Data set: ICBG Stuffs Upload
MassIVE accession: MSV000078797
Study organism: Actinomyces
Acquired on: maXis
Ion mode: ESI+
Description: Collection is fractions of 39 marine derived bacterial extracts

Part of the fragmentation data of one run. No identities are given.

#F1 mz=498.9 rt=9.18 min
medium (5-25%): 91.0 / 98.5 / 113.5 / 118.5 / 144.9 / 162.9 / 177.0 / 191.0 / 206.4 / 216.5 / 220.9 / 230.9 / 261.3 / 285.3 / 361.3 / 363.2 / 366.9 / 428.3 / 467.3 / 496.3
strong (25-60%): 226.9
very strong (>60%): 159.0

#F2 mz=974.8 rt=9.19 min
medium (5-25%): 113.5 / 124.5 / 131.0 / 152.3 / 168.8 / 174.7 / 195.5 / 217.0 / 227.9 / 294.9 / 363.9 / 366.2 / 488.7 / 527.8 / 660.9 / 702.9 / 973.1
strong (25-60%): 159.0 / 362.9 / 430.9 / 498.9
very strong (>60%): 227.0

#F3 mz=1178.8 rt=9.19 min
medium (5-25%): 113.9 / 125.0 / 158.7 / 259.0 / 301.2 / 345.6 / 431.9 / 431.9 / 498.9 / 548.8 / 634.9 / 702.9 / 770.7 / 852.7 / 878.8 / 1063.9
strong (25-60%): 362.9 / 566.9 / 566.9 / 634.9
very strong (>60%): 159.0 / 227.0

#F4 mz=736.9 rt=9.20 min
medium (5-25%): 45.8 / 75.6 / 88.5 / 109.3 / 122.9 / 157.0 / 193.1 / 289.9 / 329.2 / 329.3 / 335.2 / 420.9 / 466.2 / 475.9 / 697.7 / 732.2 / 735.1 / 736.5 / 736.8 / 736.9
very strong (>60%): 159.0 / 226.9

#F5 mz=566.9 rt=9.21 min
medium (5-25%): 55.2 / 66.1 / 73.6 / 90.0 / 91.0 / 102.5 / 108.3 / 141.4 / 141.6 / 147.8 / 174.9 / 184.9 / 211.9 / 230.9 / 235.1 / 244.9 / 389.9 / 465.2 / 507.3 / 546.6
strong (25-60%): 159.0
very strong (>60%): 227.0

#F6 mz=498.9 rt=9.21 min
medium (5-25%): 66.6 / 70.0 / 91.0 / 94.3 / 113.6 / 141.0 / 144.9 / 160.0 / 161.0 / 184.9 / 203.1 / 228.0 / 228.0 / 230.9 / 251.1 / 256.2 / 298.9 / 385.7 / 497.3
strong (25-60%): 162.9 / 227.0
very strong (>60%): 159.0

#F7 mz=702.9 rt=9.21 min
medium (5-25%): 113.6 / 129.3 / 140.4 / 153.4 / 198.8 / 231.9 / 245.0 / 281.1 / 294.9 / 316.9 / 430.9 / 432.8 / 439.2 / 567.1 / 587.6 / 670.5 / 700.0 / 700.6 / 700.6 / 703.0
strong (25-60%): 159.0
very strong (>60%): 227.0

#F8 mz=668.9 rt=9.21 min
medium (5-25%): 70.4 / 113.1 / 137.1 / 199.0 / 220.6 / 405.3 / 551.1 / 592.1 / 627.5
strong (25-60%): 87.3 / 159.0 / 184.9 / 195.1 / 199.0 / 222.9 / 327.2 / 330.2 / 362.9 / 403.3 / 479.8 / 539.3
very strong (>60%): 226.9

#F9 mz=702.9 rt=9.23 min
medium (5-25%): 74.7 / 75.9 / 135.8 / 155.1 / 156.9 / 179.1 / 183.2 / 202.0 / 221.1 / 227.8 / 228.0 / 231.0 / 259.5 / 362.9 / 430.9 / 639.5 / 671.4 / 671.5 / 678.1 / 702.8
strong (25-60%): 159.0
very strong (>60%): 227.0

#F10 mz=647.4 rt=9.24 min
strong (25-60%): 66.2 / 107.0 / 137.4 / 161.0 / 174.9 / 212.9 / 221.1 / 241.1 / 242.9 / 260.9 / 264.0 / 330.9 / 354.2 / 375.1 / 390.3 / 404.3 / 530.4 / 643.4 / 647.6
very strong (>60%): 159.0 / 226.9 / 306.9

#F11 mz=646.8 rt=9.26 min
medium (5-25%): 115.1 / 123.0 / 159.0 / 221.1 / 226.4 / 262.9 / 298.8 / 327.8 / 365.2 / 371.1 / 470.8 / 578.4 / 589.5 / 601.9
strong (25-60%): 277.1 / 280.9 / 308.9 / 308.9 / 372.2 / 385.2
very strong (>60%): 159.0 / 227.0

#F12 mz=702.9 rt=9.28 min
medium (5-25%): 150.9 / 159.0 / 179.1 / 247.1 / 267.2 / 329.2 / 348.9 / 351.2 / 394.3 / 406.9 / 414.8 / 442.8 / 473.3 / 523.9 / 649.0 / 661.1 / 670.4 / 670.5 / 672.8 / 701.3
strong (25-60%): 161.0
very strong (>60%): 226.9

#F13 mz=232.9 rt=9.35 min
medium (5-25%): 47.7 / 55.2 / 71.0 / 99.0 / 102.1 / 114.9 / 116.9 / 150.9 / 151.9 / 169.9 / 180.0 / 182.9 / 190.0 / 192.9 / 195.0 / 203.2 / 212.8
strong (25-60%): 125.0 / 140.9 / 169.6 / 176.9
very strong (>60%): 158.9

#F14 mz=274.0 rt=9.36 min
strong (25-60%): 94.1 / 99.3 / 126.5 / 130.9 / 135.0 / 140.9 / 174.9 / 176.9 / 180.4 / 183.0 / 183.1 / 184.9 / 186.9 / 192.9 / 212.9 / 218.9 / 241.9 / 248.9 / 250.9 / 269.9
very strong (>60%): 140.9 / 158.9

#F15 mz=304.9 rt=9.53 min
strong (25-60%): 145.0 / 155.3 / 161.9 / 166.9 / 180.9 / 185.0 / 189.9 / 209.9 / 234.9 / 236.9 / 237.9 / 245.4 / 245.9 / 247.9 / 252.9 / 254.9 / 261.2 / 273.4 / 275.4 / 281.9 / 284.9
very strong (>60%): 263.9

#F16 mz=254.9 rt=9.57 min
medium (5-25%): 52.0 / 132.9 / 149.9 / 158.9 / 160.9 / 165.9 / 176.4 / 177.9 / 185.9 / 193.9 / 199.4 / 200.9 / 209.4 / 227.9
strong (25-60%): 167.9 / 198.9 / 198.9 / 199.9 / 220.4 / 230.9 / 234.9
very strong (>60%): 216.9

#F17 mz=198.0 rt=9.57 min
medium (5-25%): 73.4 / 115.0 / 121.8 / 156.1
strong (25-60%): 72.0 / 113.0 / 117.9 / 121.0 / 139.0 / 139.0 / 141.0 / 142.0 / 144.8 / 153.0 / 157.0 / 159.0 / 160.3 / 164.9 / 166.9 / 177.0 / 177.0
very strong (>60%): 175.0

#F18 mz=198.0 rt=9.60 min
strong (25-60%): 51.1 / 67.7 / 75.3 / 89.9 / 94.1 / 125.9 / 140.0 / 145.4 / 156.8 / 157.0 / 157.9 / 158.9 / 159.0 / 168.9 / 169.9 / 171.0 / 175.0 / 177.0 / 177.0
very strong (>60%): 121.0 / 139.0 / 141.0

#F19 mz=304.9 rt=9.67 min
medium (5-25%): 139.9 / 193.9 / 226.7 / 251.9 / 253.9
strong (25-60%): 138.0 / 175.0 / 193.1 / 211.9 / 221.9 / 223.0 / 225.9 / 228.9 / 235.0 / 237.9 / 238.9 / 245.9 / 264.9 / 281.9 / 289.0
very strong (>60%): 227.9 / 263.9

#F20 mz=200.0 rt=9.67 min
strong (25-60%): 60.4 / 67.8 / 87.4 / 107.0 / 116.9 / 117.0 / 121.0 / 122.9 / 129.0 / 139.0 / 141.0 / 141.9 / 153.9 / 157.0 / 158.0 / 170.5 / 171.0 / 175.0 / 177.0 / 183.9
very strong (>60%): 159.0 / 175.0

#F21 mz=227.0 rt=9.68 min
strong (25-60%): 53.7 / 99.3 / 103.5 / 105.0 / 111.6 / 114.5 / 121.0 / 123.0 / 129.9 / 142.5 / 149.9 / 158.0 / 167.0 / 168.9 / 184.9 / 190.9 / 194.9
very strong (>60%): 139.0 / 139.0 / 157.0 / 175.0 / 185.0

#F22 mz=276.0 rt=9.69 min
medium (5-25%): 102.8 / 149.9 / 197.9 / 208.9 / 236.9
strong (25-60%): 55.4 / 108.7 / 132.9 / 163.9 / 180.9 / 183.9 / 199.9 / 201.9 / 203.9 / 210.9 / 217.9 / 218.9 / 235.0 / 247.9 / 254.9
very strong (>60%): 198.9 / 216.9

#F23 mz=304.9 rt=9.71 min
medium (5-25%): 130.9 / 154.3 / 165.9 / 208.8 / 235.9 / 238.9 / 255.9 / 261.9 / 269.9
strong (25-60%): 81.9 / 121.0 / 227.9 / 240.6 / 242.9 / 245.9 / 245.9 / 246.9 / 263.9 / 264.9 / 266.9 / 267.9
very strong (>60%): 237.9

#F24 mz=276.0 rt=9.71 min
strong (25-60%): 121.0 / 140.9 / 157.0 / 159.0 / 167.4 / 167.9 / 168.9 / 176.0 / 180.9 / 185.9 / 191.9 / 198.9 / 217.9 / 218.9 / 229.9 / 231.9 / 236.0 / 238.4
very strong (>60%): 149.9 / 183.9 / 216.9 / 235.0

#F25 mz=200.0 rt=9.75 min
strong (25-60%): 63.9 / 65.8 / 68.8 / 88.0 / 112.9 / 116.9 / 120.0 / 127.8 / 139.0 / 140.0 / 141.0 / 150.2 / 158.0 / 159.0 / 168.9 / 175.0 / 176.0 / 177.0 / 190.0 / 191.9
very strong (>60%): 122.9 / 157.0

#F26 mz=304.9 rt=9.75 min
strong (25-60%): 85.2 / 102.0 / 158.9 / 209.9 / 210.0 / 211.9 / 212.9 / 226.9 / 236.9 / 238.9 / 240.9 / 246.4 / 252.9 / 254.9 / 262.9 / 270.9 / 273.8 / 281.9 / 285.9
very strong (>60%): 227.9 / 245.9 / 263.9

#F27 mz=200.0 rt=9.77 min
medium (5-25%): 68.9 / 76.2 / 100.9 / 114.0 / 131.0 / 131.0 / 142.0 / 150.0 / 156.9 / 179.0 / 179.0 / 194.9
strong (25-60%): 105.0 / 122.9 / 139.0 / 159.0 / 164.5 / 175.0 / 177.0
very strong (>60%): 121.0 / 141.0 / 157.0

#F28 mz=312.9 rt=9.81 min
medium (5-25%): 95.1 / 127.9 / 140.9 / 174.9 / 176.9 / 206.9 / 210.9 / 261.9 / 264.6 / 273.9 / 296.9 / 306.9
strong (25-60%): 105.2 / 128.9 / 247.9 / 248.4 / 251.9 / 258.9 / 264.4 / 276.9 / 277.9
very strong (>60%): 294.9

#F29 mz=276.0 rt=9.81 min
medium (5-25%): 147.0 / 193.9
strong (25-60%): 53.0 / 70.5 / 103.7 / 104.0 / 122.6 / 128.3 / 142.8 / 143.4 / 149.9 / 157.0 / 158.9 / 167.9 / 168.9 / 177.9 / 183.9 / 200.9 / 203.9
very strong (>60%): 198.9 / 216.9 / 235.0

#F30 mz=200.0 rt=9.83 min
medium (5-25%): 57.8 / 107.0 / 117.9 / 122.0 / 126.1 / 142.0
strong (25-60%): 100.8 / 107.7 / 121.0 / 123.0 / 129.4 / 136.9 / 139.0 / 157.0 / 157.0 / 159.0 / 161.5 / 167.5 / 175.0 / 194.9
very strong (>60%): 141.0 / 177.0
